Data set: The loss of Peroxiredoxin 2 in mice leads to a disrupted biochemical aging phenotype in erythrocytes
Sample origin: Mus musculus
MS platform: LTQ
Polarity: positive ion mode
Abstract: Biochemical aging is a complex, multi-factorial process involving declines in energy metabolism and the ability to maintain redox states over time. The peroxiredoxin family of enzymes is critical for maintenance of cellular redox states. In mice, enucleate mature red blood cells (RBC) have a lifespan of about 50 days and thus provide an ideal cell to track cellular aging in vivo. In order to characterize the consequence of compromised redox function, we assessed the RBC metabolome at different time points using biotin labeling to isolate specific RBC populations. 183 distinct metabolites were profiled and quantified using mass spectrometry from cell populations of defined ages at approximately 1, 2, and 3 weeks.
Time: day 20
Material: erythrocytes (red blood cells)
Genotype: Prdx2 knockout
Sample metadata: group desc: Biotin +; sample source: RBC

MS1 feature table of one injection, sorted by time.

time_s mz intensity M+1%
90 322.2 1.1e4 -
90 301.0 1.1e4 -
90 670.1 1.1e4 -
90 300.2 1.1e4 -
90 320.9 9.5e3 -
91 266.0 3.4e4 -
91 267.3 3.1e4 -
91 307.0 2.8e4 -
91 285.1 2.1e4 -
91 384.7 1.8e4 -
91 368.3 1.6e4 -
91 289.0 1.2e4 -
91 400.2 1.2e4 -
91 413.2 9.7e3 -
91 528.7 4.2e4 -
91 315.0 1.1e4 -
91 526.1 9.8e3 -
92 380.1 1.1e4 35
93 127.2 3.2e4 -
93 265.2 1.0e4 -
94 147.1 5.2e4 -
94 411.9 9.4e3 -
95 216.2 1.8e4 -
95 313.0 1.5e4 -
95 411.3 1.3e4 -
96 336.3 1.0e4 -
97 226.1 1.4e4 -
97 370.4 1.0e4 -
98 307.2 1.7e4 -
98 336.8 4.3e4 15
98 323.3 3.9e4 -
98 645.2 1.1e4 -
99 302.2 1.1e4 -
99 354.2 1.8e4 -
99 225.1 1.4e4 -
99 411.7 1.3e4 -
99 230.1 1.2e4 -
100 189.1 1.8e4 -
100 352.1 1.3e4 -
101 538.1 1.5e4 24
102 192.1 1.8e4 -
102 134.2 2.9e4 -
102 117.1 2.0e4 -
102 461.2 1.4e4 28
103 243.2 2.0e4 -
104 240.1 2.5e4 -
104 422.1 1.5e4 28
104 214.1 1.8e4 -
104 125.1 1.4e4 -
105 246.0 9.4e3 -
105 121.1 6.8e4 -
105 329.5 2.2e4 -
105 198.0 4.0e4 -
105 103.2 2.8e4 -
105 178.1 2.8e4 -
105 224.0 2.5e4 -
105 206.1 2.3e4 -
105 208.0 2.1e4 -
106 209.1 3.5e4 -
106 126.1 2.7e4 -
106 160.1 1.9e4 -
106 259.2 9.9e3 -
106 375.4 9.7e3 -
107 329.1 9.6e3 -
108 394.5 3.7e4 -
108 191.1 3.6e4 -
109 122.1 2.2e4 -
109 118.2 1.9e4 -
109 185.1 7.5e4 -
109 434.1 1.5e4 35
109 259.9 1.1e4 -
109 120.2 1.0e4 -
109 236.1 1.0e4 -
111 302.2 2.4e4 26
111 258.1 1.4e4 -
111 419.0 9.5e3 -
111 319.0 1.9e4 25
111 305.1 1.2e4 -
111 274.2 1.2e4 -
111 428.1 9.7e3 -
111 368.2 9.3e3 -
111 308.0 4.0e4 33
111 280.0 3.2e4 -
111 243.2 2.9e4 -
111 331.5 1.8e4 -
111 445.4 1.8e4 -
111 344.7 1.7e4 -
111 342.1 1.3e4 -
111 336.1 1.1e4 -
111 367.2 1.0e4 -
111 273.1 1.0e4 -
112 235.1 1.8e4 -
112 389.6 1.5e4 -
112 486.1 1.2e4 -
112 287.0 1.3e4 -
112 383.5 1.2e4 -
114 411.0 1.5e4 -
114 380.1 6.3e4 19
114 225.1 2.2e4 -
114 101.2 2.1e4 -
115 411.6 2.0e4 -
116 475.1 1.5e4 33
116 410.7 1.2e4 -
117 217.1 5.6e4 -
117 436.1 3.0e4 26
118 391.0 2.2e4 -
119 329.5 2.3e4 -
119 411.1 2.1e4 -
119 412.4 9.9e3 -
119 226.1 2.0e4 -
119 231.0 1.9e4 -
119 531.1 1.1e4 32
119 375.3 9.5e3 -
121 121.1 6.2e4 -
122 316.2 3.6e4 19
122 410.4 1.4e4 -
122 122.2 1.4e4 -
122 163.1 3.3e4 -
122 409.2 1.1e4 -
123 220.1 5.8e4 -
123 242.1 1.3e4 -
124 445.1 3.5e4 29
124 409.8 1.0e4 -
124 107.1 2.6e4 -
124 411.4 1.7e4 -
125 205.1 3.9e4 -
125 293.3 1.3e4 -
125 370.4 1.1e4 -
126 120.2 1.0e4 -
126 255.1 2.0e4 -
126 239.1 1.5e4 -
126 417.3 1.3e4 -
127 229.0 4.2e4 -
127 228.2 2.9e4 -
127 411.8 2.5e4 -
127 126.2 2.2e4 -
127 230.0 1.7e4 -
127 254.1 9.6e3 -
127 253.1 9.5e3 -
127 215.0 1.4e4 -
127 392.1 1.3e4 -
128 279.9 4.6e4 -
128 286.1 1.1e4 -
129 402.5 1.2e4 -
129 208.0 2.5e4 -
129 410.2 1.2e4 -
130 125.1 1.3e4 -
130 222.0 1.3e4 -
130 113.2 9.8e3 -
130 146.1 5.7e4 -
130 128.2 1.5e4 -
131 129.1 7.9e4 -
131 259.9 1.3e4 -
131 188.0 2.2e4 -
131 259.1 9.8e3 -
132 300.2 3.4e4 -
132 301.0 2.1e4 -
133 603.9 5.3e4 35
133 309.2 2.0e4 -
133 319.0 1.3e4 -
133 340.2 1.3e4 -
133 341.0 1.0e4 -
133 469.0 9.7e3 -
133 372.0 9.5e3 -
133 269.9 2.9e4 -
133 343.8 2.5e4 -
133 517.7 1.9e4 48
133 407.2 1.8e4 40
133 312.1 1.4e4 -
133 452.3 1.4e4 -
133 318.1 1.3e4 -
133 269.0 1.2e4 -
133 386.0 1.1e4 -
133 603.1 1.0e4 -
134 232.1 2.9e4 -
134 322.3 1.0e4 -
134 441.1 9.5e3 -
134 523.9 1.3e4 30
134 294.1 1.0e4 -
134 298.1 3.6e4 -
135 205.1 4.9e4 -
135 148.2 3.1e4 -
135 117.1 2.0e4 -
135 304.0 1.1e4 -
135 255.4 2.4e4 -
135 261.1 1.2e4 -
136 256.1 6.0e4 28
136 445.1 3.9e4 18
136 446.0 1.2e4 -
136 270.1 2.4e4 -
137 194.1 3.4e4 -
137 242.1 1.4e4 -
137 164.0 4.9e4 -
137 157.1 4.0e4 -
138 244.1 3.0e4 -
138 231.0 1.8e4 -
138 245.1 2.7e4 -
138 252.1 1.3e4 -
138 307.1 1.3e4 -
138 371.0 1.0e4 -
139 140.2 1.2e4 -
140 134.2 2.1e4 -
140 301.1 2.0e4 -
140 300.3 5.7e4 -
140 445.1 2.8e4 25
140 418.4 1.2e4 -
140 246.1 1.9e4 -
141 121.1 5.6e4 -
141 411.8 2.4e4 -
141 101.2 1.7e4 -
141 226.1 1.3e4 -
143 259.9 1.3e4 -
143 233.2 2.1e4 -
144 445.1 3.1e4 -
144 224.0 3.7e4 -
144 410.0 1.1e4 -
145 154.1 1.7e4 -
145 125.1 1.7e4 -
145 533.1 1.3e4 19
146 410.3 1.2e4 -
146 120.2 1.2e4 -
146 412.9 9.9e3 -
147 411.5 3.0e4 -
147 445.1 2.7e4 30
147 473.1 1.0e4 25
148 468.1 2.1e4 23
148 161.0 2.7e4 -
149 165.0 3.2e4 -
149 416.3 2.2e4 -
149 105.1 2.0e4 -
149 507.8 1.4e4 22
149 261.2 1.7e4 -
149 236.1 1.2e4 -
149 325.3 1.1e4 -
149 264.1 1.0e4 -
149 507.4 9.6e3 -
150 300.1 5.5e4 32
150 305.1 1.0e4 -
150 201.0 6.7e4 -
150 206.1 5.3e4 -
150 314.1 3.5e4 31
150 417.3 1.9e4 -
150 127.2 5.1e4 -
150 128.2 4.1e4 -
150 145.1 3.6e4 -
150 160.1 3.4e4 -
150 116.2 2.9e4 -
150 162.1 2.6e4 -
150 144.2 2.4e4 -
150 138.2 2.2e4 -
150 158.2 2.2e4 -
150 239.1 2.1e4 -
150 122.3 1.9e4 -
150 113.2 1.8e4 -
150 142.2 1.4e4 -
150 111.2 1.1e4 -
150 297.1 9.3e3 -
151 177.0 2.6e4 -
151 329.3 1.6e4 -
151 441.8 1.0e4 -
152 233.3 2.2e4 -
152 474.0 1.8e4 -
152 235.1 1.6e4 -
152 262.0 1.2e4 -
153 403.2 1.2e4 -
153 323.4 1.0e4 -
154 227.2 4.2e4 -
154 284.1 4.0e4 -
154 179.1 3.1e4 -
154 228.1 2.3e4 -
154 258.0 2.1e4 -
154 257.0 1.4e4 -
154 275.0 1.3e4 -
154 249.1 1.2e4 -
154 259.1 1.1e4 -
155 214.0 3.6e4 -
155 219.1 3.2e4 -
155 213.1 3.2e4 -
155 215.0 2.9e4 -
155 189.1 2.0e4 -
155 250.1 1.2e4 -
155 330.9 9.7e3 -
155 267.1 9.6e3 -
156 229.0 2.6e4 -
156 410.8 2.4e4 -
156 299.2 2.1e4 -
156 303.9 1.6e4 -
156 283.1 1.1e4 -
156 299.9 7.0e4 -
156 336.0 6.8e4 -
156 337.8 6.1e4 -
156 261.1 4.8e4 -
156 300.9 2.7e4 -
156 335.0 2.0e4 -
156 302.8 1.9e4 -
156 438.9 1.9e4 46
156 435.7 1.8e4 -
156 355.1 1.7e4 -
156 364.3 1.7e4 -
156 558.4 1.6e4 -
156 556.4 1.4e4 -
156 281.2 1.4e4 -
156 221.0 1.3e4 -
156 271.1 1.2e4 -
156 311.3 1.1e4 -
156 265.0 1.1e4 -
156 578.6 1.0e4 -
156 309.2 9.4e3 -
156 190.1 6.6e4 -
156 584.9 4.0e4 53
156 445.0 2.3e4 40
156 421.2 2.3e4 -
156 447.9 1.8e4 -
156 355.8 1.7e4 -
156 389.1 1.6e4 -
156 444.2 1.2e4 -
156 440.9 1.2e4 -
156 433.5 1.1e4 -
156 363.3 1.1e4 -
156 263.1 1.1e4 -
156 366.3 1.0e4 -
156 579.3 1.0e4 46
157 574.0 4.0e4 -
157 374.0 3.3e4 -
157 573.0 2.5e4 -
157 576.9 1.7e4 -
157 351.0 1.3e4 -
157 405.1 1.2e4 -
157 298.2 1.2e4 -
157 589.1 1.1e4 -
157 450.6 1.0e4 -
157 406.3 3.2e4 -
157 596.6 2.8e4 -
157 381.0 1.4e4 -
157 438.1 1.3e4 -
158 383.9 7.6e4 -
158 622.8 7.1e4 23
158 575.0 7.1e4 -
158 223.1 5.8e4 -
158 244.1 5.2e4 -
158 382.1 3.9e4 -
158 640.3 3.8e4 -
158 608.9 3.6e4 35
158 216.1 3.1e4 -
158 453.3 3.1e4 -
158 568.6 3.0e4 -
158 383.2 2.6e4 -
158 413.3 2.3e4 40
158 616.0 2.1e4 -
158 616.9 1.9e4 -
158 285.9 1.9e4 -
158 407.2 1.6e4 -
158 605.3 1.5e4 -
158 592.9 1.4e4 -
158 434.2 1.1e4 -
158 311.2 9.3e3 -
158 245.0 6.3e4 -
158 315.9 5.7e4 25
158 422.1 3.4e4 45
158 591.1 3.1e4 32
158 183.1 3.1e4 -
158 590.1 2.2e4 -
158 319.0 2.2e4 -
158 452.3 2.2e4 -
158 453.9 2.1e4 47
158 431.1 1.8e4 -
158 570.1 1.8e4 40
158 122.3 1.7e4 -
158 433.1 1.7e4 -
158 295.1 1.7e4 -
158 600.8 1.6e4 -
158 641.9 1.6e4 32
158 280.1 1.4e4 -
158 594.2 1.4e4 -
158 618.9 1.4e4 -
158 621.7 1.3e4 -
158 775.1 1.2e4 52
158 313.9 1.1e4 -
158 249.1 9.5e3 -
158 301.9 3.5e4 -
158 330.0 2.2e4 -
158 315.0 2.0e4 -
158 640.8 2.0e4 -
158 420.2 1.5e4 -
158 595.3 1.4e4 -
158 408.1 1.0e4 -
159 459.2 6.8e4 24
159 329.8 2.7e4 -
159 479.2 1.4e4 -
159 307.1 1.1e4 -
159 140.2 1.8e4 -
159 287.0 1.6e4 -
159 300.1 1.3e4 -
159 199.0 6.6e4 -
159 129.1 3.8e4 -
159 411.3 3.4e4 42
159 192.0 2.6e4 -
159 154.2 1.3e4 -
159 261.2 1.0e4 -
159 221.0 9.8e3 -
